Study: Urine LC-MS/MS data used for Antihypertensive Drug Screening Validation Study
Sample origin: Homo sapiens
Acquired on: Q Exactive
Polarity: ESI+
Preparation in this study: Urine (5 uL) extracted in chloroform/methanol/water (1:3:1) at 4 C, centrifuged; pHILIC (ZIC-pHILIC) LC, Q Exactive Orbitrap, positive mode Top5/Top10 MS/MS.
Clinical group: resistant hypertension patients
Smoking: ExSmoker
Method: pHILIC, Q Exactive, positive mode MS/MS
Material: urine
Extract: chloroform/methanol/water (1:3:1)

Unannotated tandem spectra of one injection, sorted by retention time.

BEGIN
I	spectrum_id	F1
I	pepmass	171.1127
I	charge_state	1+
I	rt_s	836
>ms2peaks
(55.0547 | 9)
(57.0574 | 7)
(72.0446 | 19)
(72.0805 | 7)
(84.0810 | 8)
(89.0707 | 8)
(100.0754 | 4)
(100.1115 | 3)
(108.0805 | 9)
(111.0920 | 6)
(113.1069 | 3)
(125.1076 | 100)
(154.0867 | 4)
(171.1133 | 70)
END

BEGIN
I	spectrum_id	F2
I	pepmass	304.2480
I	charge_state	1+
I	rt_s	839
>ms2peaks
(53.0024 | 6)
(55.0544 | 13)
(69.0700 | 81)
(71.0492 | 2)
(83.0854 | 4)
(111.1164 | 100)
(199.1683 | 13)
END

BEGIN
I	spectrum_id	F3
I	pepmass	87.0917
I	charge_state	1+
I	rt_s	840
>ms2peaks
(50.8948 | 1)
(50.9044 | 1)
(53.0390 | 11)
(58.0651 | 7)
(70.0650 | 100)
(87.0919 | 18)
END

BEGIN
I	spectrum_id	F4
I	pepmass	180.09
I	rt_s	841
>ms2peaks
(53.0389 | 3)
(56.9652 | 100)
(68.9709 | 1)
(95.9007 | 1)
(97.0285 | 4)
(97.9911 | 8)
(105.0334 | 21)
(116.0023 | 13)
(134.0124 | 2)
(135.8965 | 1)
(144.0652 | 6)
(162.0766 | 13)
(171.1496 | 2)
END

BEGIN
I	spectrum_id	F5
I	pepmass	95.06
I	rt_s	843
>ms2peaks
(53.9978 | 100)
(54.0344 | 61)
(68.0496 | 11)
(95.0601 | 93)
END

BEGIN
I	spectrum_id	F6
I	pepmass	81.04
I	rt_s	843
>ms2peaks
(53.9977 | 41)
(54.0343 | 100)
(70.9567 | 6)
END

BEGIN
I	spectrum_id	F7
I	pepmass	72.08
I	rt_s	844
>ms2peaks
(53.0389 | 1)
(55.0547 | 40)
(56.0498 | 2)
(57.0574 | 22)
(72.0810 | 100)
END

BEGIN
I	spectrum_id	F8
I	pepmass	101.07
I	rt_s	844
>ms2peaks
(53.0466 | 2)
(59.0607 | 100)
(60.0448 | 10)
(71.9009 | 2)
(101.0714 | 5)
END

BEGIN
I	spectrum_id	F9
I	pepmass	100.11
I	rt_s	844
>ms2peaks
(55.0544 | 51)
(72.0805 | 25)
(83.0499 | 5)
(83.0859 | 22)
(100.1116 | 100)
END

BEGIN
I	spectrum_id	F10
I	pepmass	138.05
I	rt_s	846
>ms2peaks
(94.0649 | 100)
(96.0443 | 23)
(110.0597 | 59)
(113.8511 | 26)
END

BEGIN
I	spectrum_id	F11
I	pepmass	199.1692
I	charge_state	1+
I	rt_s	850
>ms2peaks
(53.0027 | 8)
(55.0547 | 14)
(69.0699 | 100)
(71.0492 | 2)
(83.0858 | 1)
(84.0810 | 1)
(111.1163 | 64)
(158.1530 | 2)
END

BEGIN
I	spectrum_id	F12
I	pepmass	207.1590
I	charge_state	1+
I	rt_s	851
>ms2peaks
(55.0547 | 8)
(57.0702 | 37)
(67.0898 | 5)
(73.0650 | 8)
(89.0595 | 100)
(101.0964 | 8)
(107.0709 | 5)
(128.9876 | 5)
(133.0859 | 23)
(143.0407 | 5)
(145.1223 | 5)
(151.0959 | 9)
(156.9713 | 5)
(177.7863 | 5)
END

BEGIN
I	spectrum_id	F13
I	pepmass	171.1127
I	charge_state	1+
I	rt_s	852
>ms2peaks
(55.0543 | 8)
(57.0574 | 10)
(72.0446 | 17)
(72.0810 | 3)
(80.0491 | 2)
(83.0858 | 2)
(84.0803 | 9)
(89.0707 | 13)
(100.1125 | 3)
(108.0805 | 10)
(111.0920 | 4)
(113.1069 | 2)
(125.1077 | 100)
(171.1135 | 89)
END

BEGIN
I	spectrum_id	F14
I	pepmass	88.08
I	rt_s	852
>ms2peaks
(53.0389 | 2)
(70.0650 | 100)
(71.0492 | 4)
(71.0685 | 4)
END

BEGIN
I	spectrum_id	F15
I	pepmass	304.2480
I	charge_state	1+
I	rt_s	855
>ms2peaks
(53.0024 | 6)
(55.0544 | 12)
(57.0700 | 1)
(69.0700 | 81)
(71.0486 | 1)
(83.0851 | 3)
(111.1164 | 100)
(164.9200 | 1)
(199.1682 | 12)
END

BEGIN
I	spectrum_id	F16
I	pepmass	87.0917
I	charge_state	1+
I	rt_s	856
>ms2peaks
(53.0390 | 12)
(58.0655 | 8)
(70.0650 | 100)
(74.0964 | 8)
(87.0919 | 17)
END

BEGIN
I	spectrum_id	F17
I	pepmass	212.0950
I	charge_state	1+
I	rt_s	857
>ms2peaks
(53.0023 | 2)
(58.0652 | 14)
(59.0496 | 3)
(70.0649 | 2)
(72.0807 | 11)
(88.0753 | 4)
(90.0915 | 8)
(123.0109 | 13)
(141.0210 | 1)
(168.0681 | 4)
(212.0958 | 100)
END

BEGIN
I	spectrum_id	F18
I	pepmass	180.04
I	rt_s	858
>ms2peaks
(52.9617 | 1)
(53.0389 | 4)
(56.9652 | 100)
(69.9744 | 1)
(77.8778 | 2)
(82.9803 | 2)
(87.9344 | 2)
(97.9911 | 10)
(105.0335 | 32)
(116.0023 | 10)
(134.0125 | 3)
(147.9845 | 2)
END

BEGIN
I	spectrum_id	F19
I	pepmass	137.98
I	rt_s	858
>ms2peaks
(94.0649 | 100)
(96.0443 | 18)
(110.0597 | 83)
(110.0718 | 23)
END

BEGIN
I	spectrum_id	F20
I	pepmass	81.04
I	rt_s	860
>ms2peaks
(53.9977 | 29)
(54.0343 | 100)
(75.0437 | 4)
END

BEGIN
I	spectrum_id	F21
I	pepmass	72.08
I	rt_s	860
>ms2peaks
(53.0386 | 1)
(55.0548 | 41)
(56.0498 | 2)
(57.0574 | 20)
(72.0810 | 100)
END

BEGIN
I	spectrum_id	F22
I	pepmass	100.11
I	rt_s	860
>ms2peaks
(55.0544 | 33)
(72.0805 | 21)
(83.0492 | 5)
(83.0851 | 17)
(100.1117 | 100)
END

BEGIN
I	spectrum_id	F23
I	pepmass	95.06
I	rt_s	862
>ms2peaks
(53.9978 | 100)
(54.0344 | 36)
(68.0497 | 6)
(95.0602 | 68)
END

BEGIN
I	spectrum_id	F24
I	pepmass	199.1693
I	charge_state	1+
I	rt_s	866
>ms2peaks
(53.0023 | 10)
(55.0544 | 16)
(69.0700 | 100)
(74.0964 | 2)
(83.0858 | 2)
(111.1164 | 65)
(152.0712 | 1)
END

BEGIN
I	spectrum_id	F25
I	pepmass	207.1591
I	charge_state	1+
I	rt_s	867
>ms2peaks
(55.0543 | 7)
(57.0700 | 26)
(59.9319 | 3)
(89.0596 | 100)
(101.0964 | 16)
(107.0699 | 8)
(133.0859 | 16)
(151.0959 | 4)
(165.1131 | 5)
END

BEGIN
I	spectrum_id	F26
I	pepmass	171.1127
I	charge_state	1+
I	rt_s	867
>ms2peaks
(55.0543 | 7)
(57.0574 | 10)
(58.0651 | 2)
(68.0497 | 2)
(72.0447 | 23)
(72.0805 | 2)
(83.0851 | 3)
(84.0803 | 9)
(89.0707 | 11)
(100.1116 | 3)
(108.0805 | 7)
(111.0909 | 4)
(125.1077 | 100)
(171.1134 | 82)
END

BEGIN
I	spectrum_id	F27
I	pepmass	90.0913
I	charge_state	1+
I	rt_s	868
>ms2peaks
(56.0498 | 1)
(57.0574 | 2)
(70.0651 | 11)
(72.0806 | 100)
(90.0913 | 51)
END

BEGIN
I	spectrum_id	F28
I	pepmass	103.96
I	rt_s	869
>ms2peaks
(58.0656 | 59)
(62.0602 | 100)
(72.0445 | 5)
(87.0549 | 24)
END

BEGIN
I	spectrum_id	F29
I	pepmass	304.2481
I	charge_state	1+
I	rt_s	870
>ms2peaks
(53.0024 | 6)
(55.0544 | 12)
(57.0700 | 1)
(67.0544 | 1)
(69.0700 | 74)
(71.0492 | 2)
(83.0851 | 4)
(111.1164 | 100)
(142.9386 | 1)
(164.9200 | 3)
(199.1685 | 12)
END

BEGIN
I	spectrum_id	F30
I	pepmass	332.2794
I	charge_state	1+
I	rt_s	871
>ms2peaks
(74.0963 | 16)
(111.1175 | 10)
(114.0669 | 10)
(121.9667 | 14)
(191.1168 | 7)
(199.1682 | 37)
(203.2233 | 30)
(207.1594 | 10)
(212.0954 | 100)
(276.1599 | 68)
(277.1601 | 5)
(284.1564 | 5)
(287.2204 | 14)
(332.2771 | 5)
END

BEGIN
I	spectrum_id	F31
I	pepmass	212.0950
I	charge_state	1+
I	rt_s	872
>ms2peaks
(53.0023 | 2)
(58.0653 | 16)
(59.0494 | 3)
(70.0649 | 1)
(72.0807 | 11)
(88.0754 | 3)
(90.0914 | 9)
(104.0229 | 1)
(123.0109 | 13)
(141.0211 | 1)
(168.0684 | 5)
(212.0959 | 100)
END

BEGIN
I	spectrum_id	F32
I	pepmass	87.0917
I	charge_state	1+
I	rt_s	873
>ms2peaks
(53.0390 | 12)
(58.0655 | 6)
(70.0650 | 100)
(79.0952 | 1)
(87.0918 | 18)
END

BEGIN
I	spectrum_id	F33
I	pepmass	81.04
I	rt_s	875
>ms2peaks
(53.9977 | 31)
(54.0343 | 100)
(69.0308 | 4)
END

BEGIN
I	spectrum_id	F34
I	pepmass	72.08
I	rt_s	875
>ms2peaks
(55.0547 | 38)
(56.0498 | 2)
(57.0574 | 19)
(72.0810 | 100)
END

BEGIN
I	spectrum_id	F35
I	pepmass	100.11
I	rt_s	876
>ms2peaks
(55.0547 | 53)
(72.0811 | 34)
(83.0851 | 13)
(100.1125 | 100)
END

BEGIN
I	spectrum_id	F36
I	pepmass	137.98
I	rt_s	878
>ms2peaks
(72.0898 | 26)
(94.0650 | 59)
(96.9570 | 42)
(110.0598 | 100)
END

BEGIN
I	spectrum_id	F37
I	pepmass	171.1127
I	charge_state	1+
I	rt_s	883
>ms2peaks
(55.0547 | 5)
(57.0574 | 13)
(70.0650 | 2)
(72.0445 | 24)
(72.0811 | 2)
(83.0852 | 3)
(84.0810 | 10)
(89.0707 | 15)
(100.1125 | 4)
(108.0805 | 10)
(111.0920 | 8)
(125.1076 | 100)
(154.0868 | 3)
(171.1132 | 80)
END

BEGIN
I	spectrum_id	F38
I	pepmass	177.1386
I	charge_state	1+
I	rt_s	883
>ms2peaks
(84.0810 | 24)
(94.0650 | 100)
(120.0799 | 15)
(134.0964 | 2)
(177.1379 | 45)
END

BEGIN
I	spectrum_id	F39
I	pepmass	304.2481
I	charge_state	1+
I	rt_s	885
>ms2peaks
(53.0024 | 7)
(55.0544 | 11)
(69.0701 | 77)
(71.0492 | 1)
(83.0851 | 2)
(111.1164 | 100)
(199.1683 | 11)
END

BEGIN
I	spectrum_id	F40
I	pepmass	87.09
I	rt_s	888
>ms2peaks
(53.0392 | 11)
(58.0651 | 7)
(70.0651 | 100)
(87.0921 | 15)
END

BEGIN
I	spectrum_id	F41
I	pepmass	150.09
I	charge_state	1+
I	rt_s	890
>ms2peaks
(80.0491 | 14)
(92.0489 | 6)
(106.0651 | 3)
(107.0731 | 100)
(110.9300 | 3)
(150.0913 | 47)
END

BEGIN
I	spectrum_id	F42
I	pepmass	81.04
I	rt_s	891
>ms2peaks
(53.9977 | 28)
(54.0344 | 100)
END

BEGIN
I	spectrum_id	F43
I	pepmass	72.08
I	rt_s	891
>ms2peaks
(50.0094 | 1)
(53.0389 | 1)
(54.8962 | 1)
(55.0548 | 35)
(56.0498 | 1)
(57.0575 | 20)
(72.0810 | 100)
END

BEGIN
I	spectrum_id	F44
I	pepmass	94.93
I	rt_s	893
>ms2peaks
(53.9979 | 100)
(54.0343 | 37)
(68.0497 | 27)
(84.1117 | 5)
(94.9292 | 11)
END

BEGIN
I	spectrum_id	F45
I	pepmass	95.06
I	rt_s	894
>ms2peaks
(50.9475 | 4)
(53.9978 | 92)
(54.0342 | 42)
(68.0497 | 11)
(95.0601 | 100)
END

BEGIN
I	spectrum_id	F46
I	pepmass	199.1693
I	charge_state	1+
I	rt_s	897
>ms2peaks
(53.0023 | 9)
(55.0547 | 14)
(57.0700 | 1)
(65.9090 | 1)
(69.0700 | 100)
(71.0492 | 1)
(83.0851 | 3)
(84.0810 | 5)
(111.1163 | 61)
END

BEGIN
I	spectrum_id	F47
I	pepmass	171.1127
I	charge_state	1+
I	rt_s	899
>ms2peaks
(55.0547 | 10)
(57.0574 | 9)
(72.0446 | 29)
(72.0805 | 4)
(83.0859 | 4)
(84.0810 | 10)
(89.0707 | 17)
(100.1125 | 4)
(108.0805 | 9)
(111.0909 | 10)
(125.1077 | 100)
(156.0890 | 2)
(157.9703 | 2)
(171.1135 | 94)
END

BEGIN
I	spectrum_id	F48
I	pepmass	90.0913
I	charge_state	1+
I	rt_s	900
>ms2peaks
(57.0574 | 2)
(70.0651 | 12)
(72.0805 | 100)
(73.0840 | 5)
(90.0913 | 48)
END

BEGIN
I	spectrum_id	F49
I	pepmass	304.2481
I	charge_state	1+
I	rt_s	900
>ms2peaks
(53.0025 | 4)
(55.0544 | 11)
(69.0701 | 69)
(83.0851 | 3)
(111.1164 | 100)
(199.1684 | 12)
END

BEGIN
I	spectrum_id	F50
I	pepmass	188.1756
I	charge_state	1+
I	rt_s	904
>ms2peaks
(58.0655 | 5)
(64.9274 | 22)
(72.0811 | 100)
(95.0495 | 6)
(100.0753 | 66)
(117.1015 | 9)
(123.9649 | 12)
(144.0816 | 24)
(171.1496 | 21)
(188.1766 | 32)
END

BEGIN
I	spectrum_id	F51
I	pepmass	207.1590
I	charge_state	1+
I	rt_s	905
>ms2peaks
(55.0543 | 19)
(57.0700 | 34)
(89.0596 | 100)
(101.0964 | 19)
(107.0709 | 7)
(130.0854 | 5)
(133.0859 | 11)
(143.0294 | 6)
(151.0977 | 10)
END

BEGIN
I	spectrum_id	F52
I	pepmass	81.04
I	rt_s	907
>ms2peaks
(53.9977 | 29)
(54.0343 | 100)
(56.9953 | 5)
END

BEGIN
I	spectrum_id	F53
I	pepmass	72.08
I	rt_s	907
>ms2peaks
(53.0389 | 1)
(55.0547 | 34)
(56.0498 | 2)
(57.0574 | 18)
(72.0810 | 100)
END

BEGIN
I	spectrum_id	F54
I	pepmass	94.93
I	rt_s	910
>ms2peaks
(53.9978 | 100)
(54.0338 | 25)
(56.9048 | 4)
(68.0497 | 12)
(94.9293 | 51)
END

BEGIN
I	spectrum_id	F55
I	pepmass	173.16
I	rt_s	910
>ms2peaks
(74.9323 | 5)
(79.9677 | 5)
(85.0487 | 5)
(86.0968 | 100)
(156.1389 | 35)
(169.1394 | 6)
END

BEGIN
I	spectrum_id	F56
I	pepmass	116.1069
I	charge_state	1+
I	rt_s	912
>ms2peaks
(58.0652 | 41)
(59.0732 | 22)
(70.0649 | 1)
(72.0810 | 3)
(73.0839 | 1)
(84.0810 | 1)
(98.0970 | 1)
(116.1067 | 100)
END

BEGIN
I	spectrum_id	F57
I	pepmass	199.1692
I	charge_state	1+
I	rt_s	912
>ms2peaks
(53.0027 | 7)
(55.0544 | 17)
(57.0700 | 1)
(67.0544 | 1)
(69.0700 | 100)
(71.0492 | 2)
(74.0964 | 1)
(83.0858 | 2)
(84.0802 | 2)
(89.0604 | 1)
(111.1164 | 72)
(119.8733 | 1)
(171.0880 | 1)
(181.0733 | 2)
END

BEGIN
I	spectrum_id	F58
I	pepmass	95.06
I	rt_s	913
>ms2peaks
(53.9978 | 100)
(54.0343 | 73)
(68.0496 | 23)
(92.8829 | 5)
(95.0601 | 79)
END

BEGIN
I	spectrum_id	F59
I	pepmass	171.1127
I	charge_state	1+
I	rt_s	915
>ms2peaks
(55.0547 | 5)
(57.0574 | 12)
(72.0446 | 30)
(72.0810 | 4)
(83.0851 | 4)
(84.0810 | 14)
(89.0707 | 13)
(100.1115 | 4)
(108.0805 | 12)
(111.0920 | 13)
(113.1081 | 3)
(125.1076 | 100)
(154.0867 | 3)
(171.1133 | 78)
END

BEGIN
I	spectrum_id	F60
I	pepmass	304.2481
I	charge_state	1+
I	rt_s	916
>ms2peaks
(53.0024 | 7)
(55.0544 | 13)
(57.0700 | 1)
(67.0544 | 1)
(69.0700 | 85)
(71.0492 | 1)
(83.0851 | 1)
(111.1164 | 100)
(199.1685 | 13)
END

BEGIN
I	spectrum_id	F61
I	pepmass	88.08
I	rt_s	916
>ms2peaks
(60.0809 | 2)
(70.0650 | 100)
(71.0492 | 4)
(71.0685 | 6)
(84.9490 | 2)
END

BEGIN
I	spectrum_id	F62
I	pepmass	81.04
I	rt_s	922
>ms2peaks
(53.9977 | 17)
(54.0343 | 100)
END

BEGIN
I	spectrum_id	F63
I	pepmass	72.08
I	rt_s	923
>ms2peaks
(53.0389 | 1)
(55.0547 | 40)
(56.0498 | 2)
(57.0575 | 18)
(60.0377 | 1)
(72.0810 | 100)
END

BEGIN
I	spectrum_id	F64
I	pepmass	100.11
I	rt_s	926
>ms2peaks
(55.0544 | 39)
(72.0804 | 31)
(83.0851 | 10)
(100.1115 | 100)
END

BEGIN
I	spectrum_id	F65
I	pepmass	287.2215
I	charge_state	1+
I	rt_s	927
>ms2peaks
(53.0027 | 5)
(55.0543 | 16)
(57.0700 | 2)
(59.9879 | 2)
(69.0700 | 100)
(83.0858 | 4)
(111.1164 | 88)
END

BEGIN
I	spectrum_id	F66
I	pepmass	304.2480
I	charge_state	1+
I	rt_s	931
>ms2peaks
(53.0024 | 6)
(55.0545 | 13)
(57.0705 | 1)
(69.0701 | 80)
(71.0492 | 2)
(83.0851 | 3)
(111.1165 | 100)
(199.1686 | 12)
END

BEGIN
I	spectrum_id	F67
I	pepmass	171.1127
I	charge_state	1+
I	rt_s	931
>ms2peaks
(55.0543 | 12)
(57.0574 | 11)
(70.0655 | 2)
(72.0446 | 27)
(72.0805 | 4)
(83.0859 | 4)
(84.0810 | 4)
(89.0708 | 14)
(100.1116 | 3)
(108.0805 | 8)
(111.0920 | 8)
(113.1081 | 3)
(125.1077 | 100)
(171.1133 | 74)
END

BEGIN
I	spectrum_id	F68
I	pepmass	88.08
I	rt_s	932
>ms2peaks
(53.0389 | 3)
(70.0650 | 100)
(71.0492 | 5)
(71.0685 | 5)
END

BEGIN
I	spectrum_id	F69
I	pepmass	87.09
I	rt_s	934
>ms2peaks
(53.0390 | 12)
(56.9594 | 1)
(58.0655 | 8)
(70.0650 | 100)
(87.0919 | 20)
END

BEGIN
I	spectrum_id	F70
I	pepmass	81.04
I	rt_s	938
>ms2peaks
(53.9977 | 26)
(54.0343 | 100)
END

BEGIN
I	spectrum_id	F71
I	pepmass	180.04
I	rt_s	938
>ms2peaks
(51.0657 | 1)
(56.9651 | 100)
(97.9911 | 9)
(105.0333 | 19)
(116.0023 | 16)
(135.8890 | 2)
(140.1420 | 2)
END

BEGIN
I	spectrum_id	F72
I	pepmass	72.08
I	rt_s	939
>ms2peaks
(53.0389 | 1)
(55.0547 | 38)
(56.0498 | 2)
(57.0574 | 17)
(72.0810 | 100)
END

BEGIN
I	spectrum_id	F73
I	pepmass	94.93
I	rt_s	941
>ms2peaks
(51.9027 | 5)
(53.9977 | 100)
(54.0343 | 55)
(68.0496 | 26)
(94.9299 | 50)
END

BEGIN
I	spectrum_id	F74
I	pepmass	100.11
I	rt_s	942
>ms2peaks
(55.0548 | 36)
(72.0810 | 26)
(83.0485 | 4)
(83.0858 | 17)
(100.1124 | 100)
END

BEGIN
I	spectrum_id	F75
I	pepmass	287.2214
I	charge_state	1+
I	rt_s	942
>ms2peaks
(53.0027 | 6)
(55.0543 | 14)
(59.9817 | 3)
(69.0701 | 93)
(111.1165 | 100)
(172.0322 | 4)
END

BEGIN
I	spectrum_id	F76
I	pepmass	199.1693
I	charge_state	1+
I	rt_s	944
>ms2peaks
(53.0026 | 6)
(55.0544 | 16)
(57.0700 | 2)
(67.0544 | 2)
(69.0700 | 100)
(70.0649 | 2)
(71.0492 | 2)
(83.0851 | 2)
(84.0809 | 2)
(111.1164 | 65)
(125.1077 | 2)
(158.1548 | 1)
(179.1293 | 4)
(181.0733 | 1)
END

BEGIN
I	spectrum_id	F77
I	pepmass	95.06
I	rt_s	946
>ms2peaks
(53.0759 | 5)
(53.9979 | 76)
(54.0342 | 30)
(68.0497 | 11)
(95.0601 | 100)
END

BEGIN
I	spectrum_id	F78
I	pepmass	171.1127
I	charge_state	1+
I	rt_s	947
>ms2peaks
(55.0547 | 9)
(57.0573 | 5)
(72.0445 | 29)
(72.0810 | 4)
(83.0858 | 4)
(84.0809 | 3)
(85.8933 | 2)
(89.0707 | 10)
(100.1124 | 3)
(104.8489 | 2)
(108.0804 | 12)
(111.0919 | 10)
(125.1075 | 100)
(171.1132 | 79)
END

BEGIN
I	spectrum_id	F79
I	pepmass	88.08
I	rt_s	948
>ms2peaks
(53.0023 | 2)
(53.0389 | 2)
(56.8974 | 2)
(58.0655 | 4)
(60.0809 | 3)
(70.0650 | 100)
(71.0492 | 4)
(71.0685 | 3)
(77.1013 | 2)
END

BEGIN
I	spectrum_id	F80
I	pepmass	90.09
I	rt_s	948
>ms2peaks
(56.0498 | 1)
(57.0578 | 2)
(70.0650 | 12)
(72.0811 | 100)
(90.0913 | 49)
END

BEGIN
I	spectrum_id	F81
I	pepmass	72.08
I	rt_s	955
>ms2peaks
(53.0389 | 1)
(53.9909 | 1)
(55.0547 | 36)
(56.0498 | 2)
(57.0575 | 18)
(72.0810 | 100)
END

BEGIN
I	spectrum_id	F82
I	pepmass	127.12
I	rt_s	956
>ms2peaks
(58.0655 | 7)
(84.0811 | 100)
(127.1226 | 45)
END

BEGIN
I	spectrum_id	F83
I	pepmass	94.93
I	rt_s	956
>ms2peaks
(53.9977 | 100)
(54.0343 | 63)
(94.9292 | 33)
END

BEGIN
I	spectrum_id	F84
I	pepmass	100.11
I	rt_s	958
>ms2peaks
(55.0544 | 38)
(72.0804 | 28)
(83.0851 | 21)
(100.1124 | 100)
END

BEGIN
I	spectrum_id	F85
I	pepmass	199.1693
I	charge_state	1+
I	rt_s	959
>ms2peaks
(53.0025 | 10)
(55.0543 | 12)
(57.0700 | 2)
(67.0539 | 1)
(69.0701 | 100)
(71.0492 | 2)
(74.0964 | 2)
(83.0851 | 3)
(84.0802 | 3)
(105.1336 | 1)
(111.1165 | 75)
(158.1530 | 2)
(165.1412 | 1)
(181.0733 | 2)
END

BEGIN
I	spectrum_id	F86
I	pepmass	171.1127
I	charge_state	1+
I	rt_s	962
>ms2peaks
(55.0547 | 4)
(57.0574 | 10)
(69.0700 | 2)
(70.0649 | 2)
(72.0446 | 19)
(72.0810 | 3)
(84.0810 | 4)
(89.0707 | 11)
(100.1116 | 2)
(108.0805 | 8)
(111.0920 | 4)
(125.1077 | 100)
(154.0849 | 3)
(171.1134 | 75)
END

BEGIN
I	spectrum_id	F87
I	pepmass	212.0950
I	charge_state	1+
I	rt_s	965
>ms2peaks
(53.0023 | 2)
(58.0652 | 14)
(59.0494 | 3)
(70.0649 | 1)
(72.0807 | 10)
(86.0968 | 1)
(88.0754 | 4)
(90.0914 | 7)
(123.0109 | 13)
(141.0210 | 1)
(168.0680 | 4)
(212.0959 | 100)
END

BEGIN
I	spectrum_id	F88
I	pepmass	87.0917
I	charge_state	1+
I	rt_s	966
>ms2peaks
(53.0390 | 11)
(58.0655 | 6)
(70.0650 | 100)
(71.0730 | 1)
(72.0810 | 1)
(74.0964 | 2)
(87.0920 | 13)
END

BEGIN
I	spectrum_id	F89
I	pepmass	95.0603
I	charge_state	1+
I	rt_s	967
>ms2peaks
(53.9977 | 100)
(54.0343 | 55)
(60.9801 | 5)
(68.0496 | 12)
(95.0600 | 74)
END

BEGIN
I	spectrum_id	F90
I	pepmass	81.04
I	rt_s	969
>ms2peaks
(51.0245 | 6)
(51.9297 | 5)
(53.9977 | 9)
(54.0343 | 100)
END

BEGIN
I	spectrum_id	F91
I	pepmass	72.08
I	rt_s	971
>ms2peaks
(55.0547 | 42)
(56.0498 | 2)
(57.0574 | 21)
(70.0827 | 1)
(72.0810 | 100)
END
